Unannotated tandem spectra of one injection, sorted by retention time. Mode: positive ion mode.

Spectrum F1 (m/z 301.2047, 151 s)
89.0593 25
133.0852 22
177.1119 14
195.1233 3
239.1485 4
283.1752 100
284.1780 16
285.1803 2

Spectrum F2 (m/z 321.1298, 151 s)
261.1282 7
262.1322 3
319.1356 100
321.1299 36

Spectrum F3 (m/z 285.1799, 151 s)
86.0970 3
89.0591 100
90.0622 13
107.0680 4
113.0629 2
133.0853 100
134.0892 28
135.0902 3
151.0964 3
177.1128 26
178.1151 11
195.1203 5
221.1351 3
222.1408 2
239.1479 4
240.1540 3
267.1464 4
283.1747 41
285.1812 9

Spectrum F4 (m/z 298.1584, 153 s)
87.0429 7
89.0589 47
103.0376 27
105.0449 3
119.0697 4
131.0699 6
133.0856 34
163.0935 3
175.0932 3
177.1124 19
178.1143 3
195.1180 3
239.1452 3
247.0231 2
251.1495 10
252.1485 2
269.1612 3
279.1441 3
283.1739 100
298.1603 6

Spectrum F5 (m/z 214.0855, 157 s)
115.0716 40
129.1019 36
139.0516 81
141.0735 56
143.9932 52
154.0616 40
155.9758 40
166.0636 38
167.0743 51
167.1177 44
167.1469 48
168.0790 100
169.0803 60
170.0603 36
172.0976 41
173.0667 27
179.0397 51
193.9799 43
197.0539 33
204.0340 30
204.1432 40
210.0585 40
214.0881 86

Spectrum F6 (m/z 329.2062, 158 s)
89.0594 94
90.0624 7
133.0857 95
134.0888 10
175.0978 2
177.1120 40
178.1148 4
221.1375 7
239.1505 8
283.1765 7
327.2009 100
329.2046 6

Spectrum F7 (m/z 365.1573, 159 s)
205.1316 2
207.0519 2
305.1550 6
363.1633 80
365.1575 100

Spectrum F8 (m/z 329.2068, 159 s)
89.0593 100
90.0621 7
133.0856 94
134.0887 10
177.1120 36
178.1144 6
195.1221 2
221.1377 10
239.1467 7
283.1745 9
327.2007 91
329.2076 4

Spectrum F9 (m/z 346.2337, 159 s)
89.0592 44
90.0632 3
133.0857 45
134.0899 5
177.1117 16
178.1156 3
221.1368 5
239.1486 3
283.1768 3
327.2015 100
328.2046 29
329.2059 6
344.2301 7

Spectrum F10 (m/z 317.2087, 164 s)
84.0803 15
85.0837 9
86.0972 8
102.0902 19
107.0482 7
118.0830 7
123.0407 9
127.0995 12
130.0872 23
132.1013 7
134.0869 7
145.0814 7
147.1133 10
151.1075 10
158.1177 15
161.0818 8
173.0858 8
173.1283 12
185.1310 16
186.0901 8
199.0570 9
199.1387 14
201.1173 16
203.1437 10
204.0791 7
212.1679 10
216.0949 9
231.1818 10
238.0284 8
246.1335 10
250.0813 10
252.0784 8
315.1137 9
315.1898 8
315.6794 7
317.2070 100

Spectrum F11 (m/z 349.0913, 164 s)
111.1146 32
121.0642 27
129.1012 26
143.0829 22
146.0782 19
157.0778 42
167.0788 26
169.1222 22
175.1172 28
177.0151 27
188.1295 26
190.1422 24
204.0952 22
204.1380 19
204.9805 27
205.0926 19
208.0750 38
220.9712 89
244.0892 20
249.1133 24
253.0496 19
274.0338 21
278.1500 22
282.0287 26
286.1847 23
327.1645 20
328.9628 24
329.1965 21
330.1945 22
331.0751 100
332.0739 22
332.1102 46
347.0989 27
347.1623 73
347.2035 46
349.0938 33

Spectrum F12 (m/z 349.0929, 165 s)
116.0690 13
128.1060 10
129.0193 12
129.1176 13
132.0897 16
133.0508 11
141.0123 17
141.1486 11
147.1140 12
156.1082 16
157.0776 19
173.1088 14
181.0999 14
197.0860 12
202.9648 58
205.0950 12
208.0547 15
213.1623 12
216.1064 13
220.9398 14
220.9721 100
238.1314 12
245.1591 16
245.9791 11
249.1236 13
251.1314 27
257.1275 14
272.1040 19
281.1594 12
297.9929 12
313.0703 11
315.1565 11
328.9933 11
331.0842 34
333.1644 17
347.1669 15

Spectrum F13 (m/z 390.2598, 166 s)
89.0592 40
90.0628 2
133.0856 39
134.0889 3
177.1119 19
178.1151 2
221.1379 6
265.1630 2
283.1740 3
327.2029 3
371.2277 100
372.2314 26
373.2323 5
388.2545 17

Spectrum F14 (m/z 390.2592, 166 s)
89.0593 35
133.0856 38
134.0899 3
177.1121 18
221.1378 5
265.1637 2
283.1748 4
327.2017 3
371.2277 100
372.2314 24
373.2337 5
388.2531 16

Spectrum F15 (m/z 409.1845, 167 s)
349.1834 10
350.1851 2
407.1885 100
409.1854 15

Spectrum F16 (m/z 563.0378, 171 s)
123.0800 2
156.0117 5
173.0926 2
203.0819 2
221.0797 2
231.0954 2
236.0607 2
271.0274 5
293.0142 100
294.0146 14
295.0092 17
296.0022 2
303.1280 2
311.0290 6
332.1041 2
518.5517 3
554.6345 2

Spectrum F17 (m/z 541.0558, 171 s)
108.0444 2
156.0117 47
157.0123 3
158.0046 3
271.0312 100
272.0355 11
273.0315 8

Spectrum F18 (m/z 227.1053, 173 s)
89.0555 1
117.0026 1
120.0790 1
130.0466 1
135.9418 1
139.0523 4
145.0218 2
148.0556 1
159.0379 1
159.9729 1
160.0633 1
161.0651 5
162.0654 1
163.0282 1
169.1180 1
181.0381 1
183.0769 5
185.0509 1
185.0711 1
189.0433 4
193.9044 1
204.1447 1
205.0896 15
206.0937 2
207.0517 5
208.0577 2
209.1293 1
211.1557 1
215.0191 1
225.1855 1
227.1051 100

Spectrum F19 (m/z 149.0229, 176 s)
107.0787 4
121.0315 20
126.0533 8
127.1079 10
131.0116 6
132.0054 11
136.0462 8
149.0251 100

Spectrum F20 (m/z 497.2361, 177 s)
85.0743 1
99.0914 1
114.0568 1
116.0673 1
121.0998 1
127.1244 1
148.0784 1
193.0823 1
206.8295 1
218.0387 1
243.2805 1
249.1133 2
253.1533 1
265.0257 1
273.1216 1
279.0994 1
284.1888 1
290.9560 1
301.1553 1
314.1154 1
337.0796 1
337.1408 1
345.1921 1
360.0174 1
411.1534 1
426.6833 1
437.1841 1
437.2540 1
458.1631 1
459.4379 1
463.1733 1
481.1150 1
495.0739 1
495.1584 1
495.2402 10
497.2351 100

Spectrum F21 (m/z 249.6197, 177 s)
101.0113 4
104.0772 6
119.0023 5
126.0462 8
137.1078 5
139.0529 7
145.0166 11
160.0607 4
161.0650 33
163.0260 25
164.0879 4
174.0665 5
177.0450 7
183.0786 28
187.0267 5
189.0453 34
190.0495 4
193.0667 6
196.0866 17
202.0350 4
205.0928 14
206.0951 6
207.0535 51
208.0965 4
210.1005 4
218.1019 6
225.0653 7
227.1046 100
233.0706 36
240.1120 5

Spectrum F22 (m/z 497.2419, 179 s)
437.2356 11
438.2391 3
495.2408 100
497.2389 12

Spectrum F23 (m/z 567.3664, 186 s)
87.0439 3
89.0593 45
131.0693 2
133.0855 45
134.0895 4
175.0972 3
177.1116 22
221.1383 8
265.1647 4
309.1910 2
353.2159 3
547.3324 80
548.3356 32
549.3389 8
564.3590 100
565.3619 50

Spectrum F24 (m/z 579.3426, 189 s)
87.0423 18
89.0579 28
103.0386 64
104.0407 16
131.0695 13
133.0849 40
134.0936 7
136.0925 7
147.0648 11
165.0752 5
177.1096 14
191.0929 10
209.1029 7
212.9498 7
219.1226 8
221.1294 8
228.1390 6
235.1180 7
262.0915 7
263.1764 6
279.1446 13
312.1641 6
328.0919 9
345.0882 7
363.1748 6
461.2756 6
487.6745 6
515.3187 6
525.2913 42
526.2819 7
559.2320 6
561.3094 100
562.1282 6
562.3176 33
576.2951 8
579.3429 86

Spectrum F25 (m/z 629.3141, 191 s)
110.0715 1
123.1173 1
155.0900 1
160.0896 1
185.1306 1
198.9335 1
208.0800 1
218.0287 1
220.0588 1
231.1452 1
246.9819 1
265.1311 1
270.9977 1
307.1766 1
314.9662 1
315.1576 3
320.1455 1
323.1391 1
324.0292 1
329.8628 1
368.1566 1
410.1025 1
435.1601 1
437.1014 1
444.1274 2
446.0571 1
467.1340 1
469.2815 1
490.1723 1
520.1276 1
525.2125 1
614.3088 1
627.0605 1
627.1973 1
627.3217 4
629.3138 100

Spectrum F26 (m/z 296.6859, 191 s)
80.0545 16
86.0993 2
89.0586 100
90.0623 6
102.0681 28
114.1028 3
117.0759 3
124.0811 25
131.0727 2
133.0862 61
134.0905 7
135.0915 3
146.0903 11
147.0994 3
151.0907 3
155.0987 16
157.0969 2
159.1027 3
164.1010 4
168.1075 6
177.1119 32
178.1192 5
193.1933 3
199.1251 11
212.1337 2
215.0762 2
222.1450 3
226.1040 3
238.1193 2
256.0385 2
271.1349 2
295.1665 2

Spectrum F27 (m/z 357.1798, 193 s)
111.1164 7
114.0605 7
129.1029 7
133.0874 7
133.9763 9
139.1144 6
146.1086 6
149.1076 13
155.0946 6
157.0617 8
163.1020 6
180.1002 6
182.0782 10
185.1109 9
191.1202 6
205.0932 11
216.1647 7
221.1284 6
221.1674 7
222.1290 6
228.1086 9
229.1891 8
252.1215 8
258.1197 10
266.1707 7
285.1616 8
289.0918 7
289.2166 7
300.3600 8
310.1823 7
333.2296 13
344.1249 8
346.1404 6
348.1550 10
355.2371 7
357.1819 100

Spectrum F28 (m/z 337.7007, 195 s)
89.0588 100
90.0611 10
133.0845 80
144.0773 58
145.0169 30
161.0616 10
163.0279 16
166.0917 70
174.0761 18
175.0968 12
177.1091 42
188.1026 55
189.0422 22
196.0858 14
205.0874 10
207.0533 32
210.1171 47
218.0998 17
221.1383 12
227.1053 12
232.1285 16
233.0692 22
240.1117 18
251.0798 28
262.1210 11
271.1282 9
277.0981 49
315.1589 52
315.6610 15
329.1902 30
329.6876 21

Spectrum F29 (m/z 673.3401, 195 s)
89.0563 2
116.0530 1
204.0660 3
209.1633 2
223.0912 1
241.0930 2
261.0063 2
291.1742 2
294.1284 2
302.1241 2
319.0846 2
321.0500 2
339.1343 2
347.1634 5
357.1206 1
359.1274 1
364.2074 2
380.1435 1
385.1368 2
391.2307 2
403.2717 1
478.0900 2
480.8708 2
512.2503 2
522.1847 1
533.8532 2
537.8813 1
605.6482 2
613.3406 6
614.3381 4
652.2009 2
668.3062 1
669.1053 2
670.1311 1
671.3444 41
673.3423 100

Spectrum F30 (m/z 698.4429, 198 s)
87.0443 3
89.0594 28
131.0701 2
133.0853 25
177.1120 10
221.1387 3
679.4128 25
680.4146 9
681.4240 2
696.4380 100
698.4442 9

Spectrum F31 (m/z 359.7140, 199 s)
89.0591 100
90.0629 7
133.0855 73
134.0889 6
135.1011 4
144.0775 24
166.0907 46
174.0727 3
177.1102 25
188.1044 43
189.0426 6
189.1052 6
207.0517 9
210.1168 23
218.0929 4
221.1393 12
232.1298 13
233.0747 4
240.1116 5
251.0792 10
254.1409 8
262.1209 7
265.1610 5
283.1801 5
287.1429 4
329.1868 9
337.1710 17
340.2112 4
340.7054 6
351.2054 41
351.7022 15

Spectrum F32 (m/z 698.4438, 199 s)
89.0590 24
131.0697 3
133.0856 26
134.0890 2
177.1122 10
221.1388 2
679.4111 25
680.4144 7
681.4191 2
696.4370 100
698.4423 9

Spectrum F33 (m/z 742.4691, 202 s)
87.0443 4
89.0591 31
133.0856 26
134.0898 3
175.0954 2
177.1134 10
221.1365 3
723.4394 25
724.4379 6
740.4641 100
742.4651 11

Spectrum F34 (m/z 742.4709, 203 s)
87.0429 3
89.0592 23
90.0640 2
131.0697 2
133.0853 27
134.0891 4
177.1117 7
178.1160 2
221.1369 3
723.4346 22
724.4500 5
740.4639 100
742.4691 9

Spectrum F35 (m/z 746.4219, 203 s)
131.0644 2
163.1123 2
246.1756 2
281.9978 2
285.0789 2
307.0361 2
334.0948 2
351.0474 2
373.0466 2
392.0970 2
433.0372 2
457.2370 2
539.1498 2
573.6464 2
658.9288 2
707.0366 2
728.5283 2
738.8968 4
742.3547 2
742.4641 3
742.9513 2
743.4797 3
744.2958 2
746.4252 100

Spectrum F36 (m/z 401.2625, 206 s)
87.0417 12
89.0592 94
103.0370 8
124.0809 14
131.0744 7
133.0850 100
144.0770 23
155.1015 9
156.0697 6
166.0882 27
177.1126 61
188.1093 18
199.1250 27
207.0578 17
210.1178 16
212.9144 7
219.1193 6
221.1388 17
232.1289 9
233.0694 13
243.1538 10
262.1243 9
265.1671 14
309.1959 11
331.2098 6
362.2230 10
384.2399 63
384.7110 8
384.7402 21
385.2408 11
392.7540 27
393.2473 7
395.2332 19
395.7313 11
397.2379 6
399.2434 7

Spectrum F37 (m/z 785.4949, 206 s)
87.0424 13
89.0591 40
89.0927 4
103.0398 3
131.0683 6
133.0853 79
161.1185 4
175.0971 5
177.1138 21
177.1613 3
211.1473 3
221.1383 4
245.0649 3
266.1643 3
281.1588 3
285.1152 3
309.1368 3
309.1830 3
361.1685 3
361.3499 3
489.1486 3
574.3932 3
608.6927 3
617.3616 4
628.8977 4
633.0964 3
645.2888 3
680.3983 3
707.4717 3
726.1809 3
726.8729 3
767.4619 50
768.4769 9
769.4759 6
782.2850 3
785.4941 100

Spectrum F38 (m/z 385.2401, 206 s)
80.0538 15
87.0449 3
89.0596 100
90.0623 5
98.0686 3
101.9874 3
102.0678 7
107.0661 3
111.0739 8
115.0740 2
124.0783 12
131.0689 5
133.0856 74
134.0110 3
145.0921 2
146.0874 5
151.0952 3
155.1003 26
156.0844 3
156.1065 3
164.1027 7
168.1050 4
177.1135 50
192.8974 3
199.1252 24
201.1684 3
221.1388 12
263.1476 4
275.2116 3
286.1978 3
295.1242 3
309.1935 5
340.7125 3
343.1347 2
365.2382 3
383.1973 3

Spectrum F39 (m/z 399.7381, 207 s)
87.0427 19
89.0595 62
91.0734 9
102.0666 12
103.0375 56
117.0736 7
128.0659 7
133.0849 100
133.9763 8
147.0639 18
151.0683 7
155.0975 27
164.1024 7
168.1078 13
177.1126 26
188.1135 8
195.0993 7
199.1239 17
210.1110 17
219.1070 7
221.1379 52
222.1308 12
229.1029 7
243.1491 11
250.9711 9
266.1624 7
274.1368 7
315.1899 9
353.6653 10
367.0061 7
377.1060 8
384.2364 26
384.7332 10
385.2378 8
392.7515 34
398.1801 13

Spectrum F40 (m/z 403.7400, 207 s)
80.0549 10
89.0594 100
90.0641 6
102.0670 15
103.0378 9
111.0745 7
124.0800 10
133.0853 71
134.0885 5
144.0749 19
146.0945 9
151.0683 4
155.0992 15
173.0753 9
177.1111 36
178.1183 5
188.1057 9
193.0500 4
199.1231 11
210.1141 12
213.1151 5
221.1394 16
232.1292 14
243.1505 8
254.1395 4
265.1601 10
315.1441 4
335.0626 4
384.2455 11
384.7446 5
385.2406 5
392.7625 4
393.2009 6
393.2451 6
395.2279 16
402.1703 5

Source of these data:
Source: Homo sapiens
Instrument: maXis
Preparation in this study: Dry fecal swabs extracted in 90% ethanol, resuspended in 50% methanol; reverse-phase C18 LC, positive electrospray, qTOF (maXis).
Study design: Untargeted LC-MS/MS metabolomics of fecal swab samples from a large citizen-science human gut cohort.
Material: feces
Clinical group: unhealthy (not otherwise specified)
Extract: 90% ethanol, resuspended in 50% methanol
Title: AmericanGut3K dataset
